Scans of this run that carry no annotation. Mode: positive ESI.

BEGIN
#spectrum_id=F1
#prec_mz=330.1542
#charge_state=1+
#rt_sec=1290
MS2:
[185.978,100]
[270.137,57]
[268.208,50]
[312.180,44]
[269.209,32]
[207.115,29]
[145.090,25]
[311.268,23]
[313.223,17]
[258.123,15]
[272.112,13]
[237.190,13]
[255.224,12]
[256.239,9]
[294.132,9]
[271.076,7]
[286.271,7]
[274.046,6]
END

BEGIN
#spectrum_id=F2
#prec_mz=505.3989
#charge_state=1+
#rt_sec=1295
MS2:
[505.403,100]
[496.743,68]
[487.319,51]
[488.265,36]
[447.092,25]
[497.483,16]
[252.862,15]
[469.754,10]
[416.879,10]
[463.548,10]
[445.071,9]
[461.274,9]
[449.327,9]
[491.215,8]
[385.020,8]
[471.244,8]
[387.049,7]
[470.404,7]
END

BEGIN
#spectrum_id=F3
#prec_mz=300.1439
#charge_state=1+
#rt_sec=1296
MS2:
[282.282,100]
[283.219,49]
[241.889,43]
[240.121,38]
[225.229,20]
[244.023,18]
[168.022,16]
[229.084,15]
[212.263,14]
[240.756,13]
[109.057,8]
[226.979,5]
[244.958,3]
END

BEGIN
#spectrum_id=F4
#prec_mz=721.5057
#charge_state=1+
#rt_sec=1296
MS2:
[184.073,100]
[667.484,17]
[121.960,6]
[241.770,6]
[280.142,5]
[316.054,5]
[120.938,5]
[226.182,5]
[173.224,5]
END

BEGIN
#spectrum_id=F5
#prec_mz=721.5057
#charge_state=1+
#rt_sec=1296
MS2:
[685.499,100]
[703.545,61]
[704.378,46]
[663.274,42]
[661.339,38]
[184.061,36]
[702.729,34]
[636.483,26]
[684.762,24]
[603.574,17]
[712.849,13]
[647.238,13]
[686.645,11]
[660.237,11]
[706.806,11]
[605.370,11]
[699.365,11]
[683.555,10]
END

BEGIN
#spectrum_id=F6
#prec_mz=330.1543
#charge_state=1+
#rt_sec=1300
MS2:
[186.121,100]
[312.276,64]
[270.286,62]
[268.337,50]
[313.215,32]
[311.283,30]
[207.167,27]
[145.094,24]
[258.112,23]
[269.241,19]
[237.973,18]
[272.198,14]
[229.215,13]
[295.014,11]
[255.221,10]
[288.288,9]
[143.080,9]
[130.152,9]
END

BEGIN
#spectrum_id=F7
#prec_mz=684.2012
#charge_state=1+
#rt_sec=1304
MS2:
[341.018,100]
[355.070,54]
[359.028,44]
[221.084,41]
[429.088,31]
[149.045,19]
[225.043,18]
[281.051,17]
[400.985,14]
[207.032,13]
[147.066,11]
[266.999,11]
[285.010,10]
[239.095,7]
[299.062,7]
[475.004,5]
[223.064,5]
[324.986,3]
END

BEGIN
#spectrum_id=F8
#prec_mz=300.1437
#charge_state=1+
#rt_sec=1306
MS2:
[282.312,100]
[283.184,75]
[269.219,29]
[254.287,20]
[241.919,19]
[240.238,17]
[243.220,17]
[226.921,15]
[109.053,13]
[226.240,13]
[206.201,12]
[128.138,11]
[168.097,10]
[142.057,8]
[232.197,7]
[191.138,6]
[268.121,5]
[222.925,4]
END

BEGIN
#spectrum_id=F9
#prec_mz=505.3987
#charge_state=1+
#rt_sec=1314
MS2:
[447.285,100]
[239.133,82]
[161.101,51]
[163.015,47]
[221.122,42]
[179.112,39]
[125.000,25]
[446.279,24]
[255.180,16]
[280.932,16]
[217.822,15]
END

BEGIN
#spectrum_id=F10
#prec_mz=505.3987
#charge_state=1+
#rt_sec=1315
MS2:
[447.351,100]
[487.466,86]
[496.790,68]
[473.460,53]
[221.178,40]
[446.384,36]
[497.553,35]
[488.480,31]
[445.385,15]
[469.400,14]
[294.144,14]
[253.137,12]
[239.138,9]
[407.909,9]
[166.079,7]
[291.213,6]
[283.172,6]
[269.123,5]
END

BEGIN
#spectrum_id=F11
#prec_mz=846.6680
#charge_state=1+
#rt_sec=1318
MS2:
[504.345,100]
[506.360,39]
[184.074,27]
[146.981,10]
[445.269,7]
[277.965,6]
[810.590,4]
[627.525,3]
[326.089,3]
[447.275,3]
[516.301,3]
[260.030,3]
[139.154,3]
[616.082,3]
[755.799,3]
[403.041,3]
[566.855,3]
[155.070,3]
END

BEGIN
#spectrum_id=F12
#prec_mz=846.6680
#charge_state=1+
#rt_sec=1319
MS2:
[504.304,100]
[788.548,76]
[506.303,30]
[810.610,28]
[811.525,20]
[787.569,9]
[828.573,5]
[812.498,4]
[829.656,4]
[562.268,4]
[505.110,4]
[786.499,3]
[532.293,2]
[827.703,2]
[184.050,2]
[814.636,2]
[663.576,2]
[507.387,2]
END

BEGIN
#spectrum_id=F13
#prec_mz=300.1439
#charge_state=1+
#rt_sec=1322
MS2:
[281.977,100]
[237.190,29]
[245.217,26]
[282.941,23]
[180.189,21]
[199.109,18]
[241.294,17]
[265.259,17]
[230.126,12]
[280.350,11]
[177.191,10]
[254.252,10]
[75.067,9]
[178.065,9]
[243.170,6]
[185.177,6]
[151.922,4]
[284.141,4]
END

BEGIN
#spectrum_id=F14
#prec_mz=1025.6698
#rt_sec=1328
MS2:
[967.579,100]
[667.516,68]
[833.706,2]
[965.961,2]
[668.221,1]
[1007.518,1]
END

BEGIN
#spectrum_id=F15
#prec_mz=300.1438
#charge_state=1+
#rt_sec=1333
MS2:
[283.280,100]
[282.340,16]
[265.231,3]
[245.106,2]
[113.007,1]
[258.262,1]
END

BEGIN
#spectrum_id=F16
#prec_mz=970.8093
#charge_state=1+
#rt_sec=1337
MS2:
[670.663,100]
[614.275,45]
[670.340,28]
[558.213,17]
[482.507,12]
[370.189,10]
[369.183,9]
[669.657,8]
[314.126,7]
[615.281,5]
[671.339,4]
[671.670,4]
[182.032,4]
[614.595,3]
[313.120,3]
[914.750,2]
[559.216,2]
[970.812,2]
END

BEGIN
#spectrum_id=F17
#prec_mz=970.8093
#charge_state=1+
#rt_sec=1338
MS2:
[670.619,100]
[670.004,44]
[914.702,24]
[614.234,10]
[913.774,5]
[671.287,4]
END

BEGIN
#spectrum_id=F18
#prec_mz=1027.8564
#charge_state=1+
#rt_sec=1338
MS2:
[670.667,100]
[614.274,32]
[320.983,21]
[533.785,20]
[436.872,19]
[805.445,19]
[237.984,19]
[121.839,18]
[667.167,17]
END

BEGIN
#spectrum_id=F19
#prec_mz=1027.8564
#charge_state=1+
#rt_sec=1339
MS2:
[970.877,100]
[969.915,25]
[968.901,5]
[670.686,4]
[914.848,2]
[669.956,1]
[971.641,1]
END

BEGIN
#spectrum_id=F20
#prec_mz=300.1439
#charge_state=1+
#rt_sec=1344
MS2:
[283.183,100]
[282.213,86]
[271.712,28]
[264.105,25]
[259.193,23]
[265.308,18]
[186.148,17]
[123.110,16]
[194.086,10]
[240.151,9]
[180.846,9]
[268.222,9]
[152.176,7]
[170.172,7]
[131.859,6]
[128.100,5]
[170.996,4]
[209.249,4]
END

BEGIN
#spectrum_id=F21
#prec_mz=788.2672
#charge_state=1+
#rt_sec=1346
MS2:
[237.079,100]
[184.073,28]
[311.098,5]
[221.084,2]
[207.069,2]
[163.060,2]
[223.063,2]
[355.071,1]
[207.033,1]
[225.043,1]
[281.051,1]
END

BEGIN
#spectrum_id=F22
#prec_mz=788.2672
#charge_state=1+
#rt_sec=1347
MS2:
[237.051,100]
[184.119,14]
[311.072,14]
[371.040,10]
[355.086,9]
[207.036,8]
[445.103,7]
[385.094,6]
[459.108,6]
[533.066,5]
[429.071,4]
[607.274,3]
[519.065,3]
[681.201,3]
[769.860,2]
[223.018,2]
[341.070,2]
[281.044,2]
END

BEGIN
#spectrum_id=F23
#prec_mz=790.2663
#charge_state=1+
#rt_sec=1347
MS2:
[262.253,100]
[237.079,97]
[239.076,26]
[238.080,24]
[184.073,14]
[250.253,11]
[280.263,10]
[264.268,7]
[311.098,4]
[612.609,3]
[628.604,2]
[313.097,2]
[223.065,2]
[185.078,2]
[207.067,2]
[312.096,2]
[610.590,2]
[207.030,2]
END

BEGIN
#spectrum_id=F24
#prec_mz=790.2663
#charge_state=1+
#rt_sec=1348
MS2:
[610.569,100]
[237.021,51]
[262.223,49]
[628.573,37]
[238.166,17]
[239.065,16]
[612.657,13]
[311.034,6]
[771.880,6]
[598.589,5]
[207.060,5]
[313.009,4]
[184.113,4]
[371.049,3]
[312.054,3]
[609.159,3]
[264.308,3]
[373.160,2]
END

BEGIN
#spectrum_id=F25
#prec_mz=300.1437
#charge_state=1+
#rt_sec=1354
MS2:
[283.194,100]
[282.218,49]
[226.125,34]
[258.272,29]
[225.119,29]
[239.914,29]
[107.138,23]
[254.182,18]
[212.251,11]
[117.158,9]
[109.040,8]
[245.067,7]
[264.129,6]
[200.128,5]
[168.167,4]
[142.081,4]
END

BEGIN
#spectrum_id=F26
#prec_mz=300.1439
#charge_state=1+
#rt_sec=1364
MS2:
[242.102,100]
[168.157,92]
[240.842,57]
[245.176,56]
[215.010,42]
[145.036,38]
[223.175,36]
[199.184,27]
[197.054,25]
[254.254,23]
[236.260,23]
END

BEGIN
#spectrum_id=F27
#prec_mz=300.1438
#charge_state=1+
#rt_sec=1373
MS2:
[257.148,100]
[226.269,94]
[187.196,39]
[68.013,33]
[167.932,24]
[245.004,24]
END

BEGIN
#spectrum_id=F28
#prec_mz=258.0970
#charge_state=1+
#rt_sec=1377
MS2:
[240.250,100]
[241.274,29]
[200.041,29]
[197.948,25]
[201.112,14]
[202.092,8]
[171.110,8]
[66.962,7]
[212.097,6]
[216.065,6]
[248.018,6]
[190.207,6]
[216.933,5]
[101.099,5]
[186.212,5]
[145.958,5]
[121.120,5]
[220.127,4]
END

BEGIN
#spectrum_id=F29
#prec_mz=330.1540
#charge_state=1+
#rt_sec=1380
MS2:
[186.022,100]
[270.270,68]
[312.213,59]
[268.311,59]
[313.263,55]
[207.161,38]
[237.199,27]
[311.383,26]
[145.152,21]
[258.069,21]
[256.237,20]
[272.056,18]
[144.095,13]
[269.278,11]
[255.270,9]
[295.068,8]
[97.114,8]
[321.898,7]
END

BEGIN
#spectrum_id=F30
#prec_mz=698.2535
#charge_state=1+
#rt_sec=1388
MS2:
[221.084,100]
[281.051,45]
[225.043,43]
[149.045,35]
[295.103,31]
[207.032,31]
[147.066,20]
[239.095,19]
[299.062,18]
[369.122,13]
[355.070,8]
[209.011,4]
[341.018,2]
[313.114,2]
[167.055,2]
[359.029,1]
[415.036,1]
[266.999,1]
END

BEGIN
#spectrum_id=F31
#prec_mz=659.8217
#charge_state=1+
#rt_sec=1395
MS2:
[336.207,100]
[224.082,17]
[160.852,2]
[656.307,2]
[275.938,2]
[341.186,2]
[133.086,2]
[530.277,2]
[256.074,2]
[276.119,2]
[355.245,2]
[315.078,2]
[165.015,2]
[342.657,1]
[126.113,1]
[376.063,1]
END

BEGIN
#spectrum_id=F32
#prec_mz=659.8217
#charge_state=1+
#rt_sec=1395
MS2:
[336.197,100]
[547.232,16]
[642.560,12]
[651.177,9]
[337.270,9]
[641.525,8]
[631.534,3]
[599.460,2]
[460.301,2]
[407.426,2]
[548.285,2]
[600.298,2]
[601.033,2]
[601.830,1]
[459.468,1]
[624.764,1]
[377.385,1]
[617.514,1]
END

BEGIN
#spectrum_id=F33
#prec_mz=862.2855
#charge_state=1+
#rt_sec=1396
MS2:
[237.047,100]
[802.660,41]
[803.648,19]
[311.072,13]
[371.053,9]
[355.012,8]
[207.009,7]
[445.120,6]
[385.075,5]
[607.180,5]
[533.161,4]
[459.141,4]
[429.044,4]
[681.099,4]
[281.014,3]
[781.719,3]
[844.602,3]
[678.589,3]
END

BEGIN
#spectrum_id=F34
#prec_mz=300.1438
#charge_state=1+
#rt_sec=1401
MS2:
[283.242,100]
[213.033,4]
[272.186,2]
[186.154,2]
[123.134,2]
[281.270,1]
[241.018,1]
[158.070,1]
[230.278,1]
[188.116,1]
[168.105,1]
END

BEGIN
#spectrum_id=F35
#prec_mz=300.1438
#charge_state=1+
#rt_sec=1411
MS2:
[283.317,100]
[282.158,11]
[242.303,9]
[240.127,4]
[197.186,2]
[152.093,2]
[241.024,2]
[245.105,2]
[186.093,2]
[263.972,2]
[225.284,1]
[272.296,1]
[213.129,1]
[96.992,1]
END

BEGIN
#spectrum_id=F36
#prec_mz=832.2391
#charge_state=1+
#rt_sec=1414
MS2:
[355.070,100]
[281.051,60]
[221.084,54]
[341.018,31]
[299.062,27]
[149.045,27]
[415.037,27]
[266.999,19]
[147.066,17]
[225.043,17]
[285.009,16]
[359.028,15]
[184.073,14]
[400.985,14]
[207.032,10]
[239.095,10]
[326.966,9]
[429.087,6]
END

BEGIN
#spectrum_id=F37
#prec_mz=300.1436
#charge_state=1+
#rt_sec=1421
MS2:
[283.260,100]
[282.236,38]
[242.000,17]
[95.064,10]
[186.017,10]
[225.265,9]
[254.294,8]
[260.176,7]
[240.963,7]
[123.115,7]
[171.056,6]
[136.082,6]
[156.203,3]
[271.963,3]
[256.004,3]
[255.309,3]
END

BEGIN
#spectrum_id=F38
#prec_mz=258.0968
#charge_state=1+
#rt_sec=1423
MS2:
[241.159,100]
[240.189,52]
[200.042,44]
[198.089,43]
[223.225,31]
[212.200,20]
[216.943,15]
[199.163,15]
[183.127,13]
[136.084,13]
[222.027,11]
[209.181,10]
[230.130,10]
[123.121,9]
[158.121,8]
[154.923,7]
[140.999,7]
[213.262,7]
END

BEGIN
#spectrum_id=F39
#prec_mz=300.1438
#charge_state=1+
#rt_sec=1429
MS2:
[283.153,100]
[282.306,16]
[245.109,14]
[209.965,13]
[88.007,12]
[213.911,11]
[241.138,9]
[264.171,9]
[243.036,7]
[219.065,6]
[97.110,6]
[223.232,4]
[189.053,3]
[108.042,3]
[109.102,3]
[197.006,2]
[208.022,2]
[85.023,2]
END

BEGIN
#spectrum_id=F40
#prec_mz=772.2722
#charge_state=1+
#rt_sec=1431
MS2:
[221.084,100]
[281.051,42]
[225.043,40]
[149.045,33]
[207.032,28]
[295.103,25]
[147.066,20]
[239.095,20]
[299.062,17]
[369.122,10]
[355.070,10]
[209.011,4]
[167.055,2]
[341.018,2]
[266.999,2]
[313.113,2]
[285.009,1]
[359.029,1]
END

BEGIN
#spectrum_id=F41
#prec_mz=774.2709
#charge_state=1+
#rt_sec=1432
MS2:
[221.084,100]
[225.043,46]
[149.045,37]
[281.051,32]
[207.032,31]
[223.081,30]
[222.085,26]
[147.066,25]
[239.095,23]
[295.103,18]
[282.052,15]
[283.049,14]
[299.062,13]
[227.040,12]
[226.043,11]
[297.100,8]
[355.071,8]
[240.096,7]
END

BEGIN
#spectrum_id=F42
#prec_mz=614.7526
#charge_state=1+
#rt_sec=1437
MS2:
[239.233,100]
[221.245,12]
[597.464,11]
[165.193,6]
END

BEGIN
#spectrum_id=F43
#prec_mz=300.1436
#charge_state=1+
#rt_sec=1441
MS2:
[283.316,100]
[282.341,63]
[155.171,17]
[158.832,14]
[106.141,13]
[280.328,13]
[212.067,13]
[264.238,11]
[216.007,10]
[82.025,9]
[100.044,8]
[237.960,7]
END

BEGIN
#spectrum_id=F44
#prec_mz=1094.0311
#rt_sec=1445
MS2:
[1035.917,100]
[749.546,37]
[1076.101,25]
[651.691,23]
[1074.995,23]
[1057.844,17]
[748.585,12]
[1076.818,12]
[1033.809,11]
[465.549,10]
[466.452,10]
[747.715,10]
[1061.626,7]
[750.572,5]
[838.922,5]
[765.520,5]
[367.418,5]
[1037.779,5]
END

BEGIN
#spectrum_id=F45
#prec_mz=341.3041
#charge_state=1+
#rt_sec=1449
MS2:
[285.229,100]
[341.307,70]
[267.214,66]
[97.056,45]
[95.064,39]
[109.138,28]
[81.073,28]
[123.073,26]
[111.103,21]
[83.071,19]
[249.244,18]
[137.077,16]
[85.085,12]
[125.125,10]
[151.196,7]
[265.329,6]
[165.152,5]
[323.163,5]
END

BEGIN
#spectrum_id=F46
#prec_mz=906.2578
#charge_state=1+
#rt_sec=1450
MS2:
[341.018,100]
[355.070,90]
[221.084,85]
[281.051,60]
[359.028,45]
[149.045,36]
[225.043,28]
[299.062,26]
[429.088,26]
[147.066,23]
[285.010,22]
[400.985,21]
[415.037,20]
[207.032,20]
[266.999,19]
[239.095,12]
[184.074,10]
[326.967,9]
END

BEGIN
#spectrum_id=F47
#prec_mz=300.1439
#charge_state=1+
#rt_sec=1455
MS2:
[283.220,100]
[282.289,90]
[240.029,62]
[241.982,25]
[168.133,22]
[228.190,16]
[206.098,10]
[204.177,9]
[211.809,8]
[253.923,7]
[264.113,6]
END

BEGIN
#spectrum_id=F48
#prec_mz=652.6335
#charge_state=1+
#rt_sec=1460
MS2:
[309.280,100]
[387.151,89]
[629.489,84]
[131.876,80]
[634.350,80]
[471.357,79]
[105.846,77]
[481.402,77]
[208.924,76]
[216.086,76]
[496.045,72]
[332.287,71]
[288.859,67]
END

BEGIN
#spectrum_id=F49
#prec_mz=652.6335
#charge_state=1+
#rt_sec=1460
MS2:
[635.414,100]
[634.602,82]
[594.539,43]
[332.278,22]
[642.995,21]
[616.351,19]
[583.471,18]
[309.189,16]
[374.464,14]
[367.232,14]
[644.224,11]
[576.179,11]
[596.512,11]
[410.264,11]
[534.058,10]
[523.384,9]
[584.349,9]
[368.287,9]
END

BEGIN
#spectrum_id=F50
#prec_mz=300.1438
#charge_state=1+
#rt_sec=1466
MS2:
[283.191,100]
[282.288,65]
[258.172,51]
[240.064,45]
[232.271,27]
[245.086,26]
[133.178,18]
[159.953,11]
[254.107,9]
[172.181,9]
[264.287,9]
[209.905,9]
[184.174,7]
[213.125,4]
END

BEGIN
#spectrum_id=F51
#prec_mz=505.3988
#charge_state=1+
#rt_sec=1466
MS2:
[487.464,100]
[252.975,93]
[407.415,88]
[496.843,59]
[488.447,47]
[497.470,35]
[496.073,26]
[447.115,22]
[469.455,20]
[445.273,19]
[281.106,17]
[282.978,17]
[387.093,14]
[470.445,14]
[463.875,11]
[437.282,10]
[408.330,10]
[447.947,10]
END

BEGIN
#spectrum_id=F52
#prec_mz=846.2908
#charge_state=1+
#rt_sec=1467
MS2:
[221.084,100]
[225.043,43]
[281.051,43]
[149.045,33]
[207.032,31]
[295.103,24]
[239.095,20]
[147.066,19]
[299.062,17]
[355.070,10]
[369.122,7]
[209.012,4]
[341.018,3]
[266.999,2]
[167.055,2]
[285.010,2]
[313.113,1]
[359.030,1]
END

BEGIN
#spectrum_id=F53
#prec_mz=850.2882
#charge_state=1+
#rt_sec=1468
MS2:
[221.084,100]
[223.081,56]
[149.045,50]
[225.043,50]
[222.085,45]
[207.032,35]
[147.066,30]
[281.051,29]
[283.048,28]
[227.039,24]
[226.043,20]
[282.051,19]
[239.095,19]
[209.028,18]
[295.103,16]
[151.041,16]
[297.100,15]
[208.033,12]
END

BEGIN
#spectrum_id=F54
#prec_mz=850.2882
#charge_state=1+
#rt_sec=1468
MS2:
[371.085,100]
[221.051,90]
[833.101,88]
[297.056,79]
[295.034,62]
[223.064,59]
[222.049,56]
[370.100,48]
[369.065,47]
[296.055,46]
[372.086,43]
[373.087,26]
[207.007,26]
[209.031,24]
[298.062,22]
[283.087,20]
[299.052,18]
[445.119,16]
END

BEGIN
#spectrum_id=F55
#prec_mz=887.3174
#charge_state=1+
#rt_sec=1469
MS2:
[868.616,100]
[869.616,75]
[796.579,8]
[797.581,5]
[852.594,3]
END

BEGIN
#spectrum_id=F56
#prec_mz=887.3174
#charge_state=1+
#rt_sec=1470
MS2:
[869.694,100]
[868.715,93]
[797.718,6]
[851.792,6]
[828.868,6]
[796.724,6]
[827.747,5]
[870.719,4]
END

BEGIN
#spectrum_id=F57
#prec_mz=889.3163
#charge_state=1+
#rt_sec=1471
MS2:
[870.615,100]
[871.618,36]
[311.307,8]
[92.118,8]
[274.868,8]
[863.206,8]
[259.251,7]
[95.113,7]
[447.012,7]
[97.080,7]
[154.093,7]
[447.046,6]
END

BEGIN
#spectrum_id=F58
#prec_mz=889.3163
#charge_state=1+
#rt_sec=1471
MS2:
[870.731,100]
[871.639,56]
[829.672,11]
[851.884,10]
[853.581,8]
[798.382,7]
[872.619,7]
[851.136,7]
[831.784,6]
[852.784,6]
[799.659,6]
[854.699,6]
[830.798,6]
[636.239,5]
[835.614,4]
[816.802,4]
[643.392,4]
[804.340,4]
END

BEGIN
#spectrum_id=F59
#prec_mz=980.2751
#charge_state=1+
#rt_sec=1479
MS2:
[281.051,100]
[341.018,89]
[221.084,79]
[355.070,65]
[149.045,49]
[299.062,40]
[359.028,39]
[225.043,35]
[415.037,32]
[147.066,30]
[207.032,24]
[266.999,20]
[285.010,19]
[429.088,17]
[239.095,15]
[400.985,14]
[326.966,13]
[344.977,10]
END

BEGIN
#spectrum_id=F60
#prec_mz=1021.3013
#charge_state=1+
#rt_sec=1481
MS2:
[663.632,100]
[985.363,78]
[282.268,76]
[1003.720,72]
[961.730,58]
[1002.784,56]
[310.286,51]
[960.760,39]
[1004.616,34]
[311.346,27]
[962.711,25]
[963.652,25]
[982.766,23]
[903.182,20]
[641.629,18]
[664.702,17]
[991.053,16]
[959.800,15]
END

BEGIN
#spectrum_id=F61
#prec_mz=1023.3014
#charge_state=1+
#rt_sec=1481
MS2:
[994.714,100]
[965.400,59]
[963.430,54]
[480.532,54]
[94.005,51]
[531.554,48]
[127.040,48]
[435.220,48]
[165.146,46]
[99.083,40]
END

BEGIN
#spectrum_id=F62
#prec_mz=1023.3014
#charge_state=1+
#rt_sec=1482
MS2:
[987.751,100]
[994.878,67]
[963.839,61]
[965.958,53]
[1005.782,52]
[964.770,32]
[1004.896,31]
[1006.761,30]
[665.750,16]
[840.087,11]
[969.757,11]
[984.880,10]
[906.790,10]
[883.680,10]
[1015.031,10]
[989.080,10]
[993.176,10]
[938.319,9]
END

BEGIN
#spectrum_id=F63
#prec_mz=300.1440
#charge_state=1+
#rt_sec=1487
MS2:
[283.258,100]
[282.266,53]
[258.095,23]
[243.101,18]
[206.224,16]
[245.252,10]
[189.052,9]
[166.175,8]
[256.125,7]
[244.132,5]
[203.970,5]
[106.066,4]
[232.225,4]
END

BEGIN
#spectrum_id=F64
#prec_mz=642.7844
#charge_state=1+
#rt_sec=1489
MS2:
[267.220,100]
[249.228,21]
[138.173,14]
[151.106,9]
[268.296,7]
[323.268,5]
[193.232,5]
END

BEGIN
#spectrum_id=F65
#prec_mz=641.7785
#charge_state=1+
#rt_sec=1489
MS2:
[641.787,100]
[267.221,33]
[249.224,6]
[632.075,4]
[153.127,3]
[623.043,1]
[376.650,1]
[326.242,1]
[267.832,1]
[179.014,1]
[625.643,1]
END

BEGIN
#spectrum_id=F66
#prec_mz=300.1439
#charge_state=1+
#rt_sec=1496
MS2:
[240.143,100]
[258.247,82]
[168.110,54]
[259.131,26]
[245.089,22]
[182.122,21]
[241.161,9]
END

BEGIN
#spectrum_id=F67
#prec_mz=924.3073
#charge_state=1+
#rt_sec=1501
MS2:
[221.084,100]
[225.043,49]
[223.081,47]
[149.045,44]
[222.085,43]
[207.033,34]
[281.051,30]
[147.066,27]
[283.048,26]
[227.039,22]
[282.052,18]
[239.095,17]
[226.043,17]
[209.028,14]
[299.061,13]
[208.032,12]
[295.103,11]
[151.041,11]
END

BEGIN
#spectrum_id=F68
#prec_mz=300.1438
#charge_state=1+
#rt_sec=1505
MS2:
[283.334,100]
[282.342,94]
[239.967,44]
[211.073,24]
[171.074,16]
[226.261,15]
[106.021,14]
[263.729,12]
[225.105,9]
[194.042,9]
[198.088,6]
[245.252,5]
END

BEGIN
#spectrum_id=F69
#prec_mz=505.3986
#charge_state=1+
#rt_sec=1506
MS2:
[252.963,100]
[497.060,78]
[487.529,48]
[488.355,27]
[447.265,23]
[469.290,22]
[445.185,22]
[281.110,15]
[463.252,14]
[483.358,12]
[266.925,12]
[283.107,11]
[379.260,10]
[370.918,10]
[417.029,9]
[320.198,9]
[269.148,8]
[470.252,8]
END

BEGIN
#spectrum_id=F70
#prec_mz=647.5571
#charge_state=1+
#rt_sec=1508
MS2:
[647.552,100]
[441.292,11]
[347.177,3]
[591.395,2]
[385.229,1]
[341.305,1]
[403.242,1]
[363.284,1]
[291.115,1]
[140.968,1]
[147.117,1]
END

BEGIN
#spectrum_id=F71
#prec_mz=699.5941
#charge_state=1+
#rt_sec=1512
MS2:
[429.266,100]
[357.234,48]
[681.493,47]
[375.211,15]
[269.239,6]
[385.239,3]
[411.248,2]
[447.330,2]
[253.227,1]
[339.335,1]
END

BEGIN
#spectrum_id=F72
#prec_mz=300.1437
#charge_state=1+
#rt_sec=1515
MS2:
[240.141,100]
[282.081,96]
[283.171,81]
[168.151,55]
[228.093,19]
[242.230,18]
[183.136,15]
[272.342,14]
[226.225,12]
[81.116,10]
[285.965,9]
[145.073,5]
END

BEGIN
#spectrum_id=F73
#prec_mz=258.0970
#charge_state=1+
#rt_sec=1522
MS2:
[240.198,100]
[241.143,64]
[198.007,33]
[199.093,27]
[199.961,22]
[212.096,16]
[222.234,12]
[217.273,11]
[215.910,11]
[239.251,8]
[214.262,7]
[127.078,6]
[213.058,6]
[103.030,6]
[137.120,6]
[166.040,5]
[195.019,5]
[109.045,5]
END

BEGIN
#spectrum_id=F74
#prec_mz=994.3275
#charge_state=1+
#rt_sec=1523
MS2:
[221.084,100]
[281.051,47]
[225.043,45]
[149.045,34]
[207.032,33]
[147.066,21]
[239.095,20]
[299.062,19]
[295.103,16]
[355.070,10]
[209.012,5]
[369.121,5]
[341.018,4]
[285.010,3]
[266.999,3]
[167.055,2]
[359.029,1]
[313.113,1]
END

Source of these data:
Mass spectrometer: LTQ Velos ETD
Method: lipidomics LC-MS/MS positive mode
Run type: pooled QC
Dataset: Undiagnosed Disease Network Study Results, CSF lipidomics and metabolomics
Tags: metabolomics, lipidomics, rare disease, undiagnosed diseases, cerebrospinal fluid
Repository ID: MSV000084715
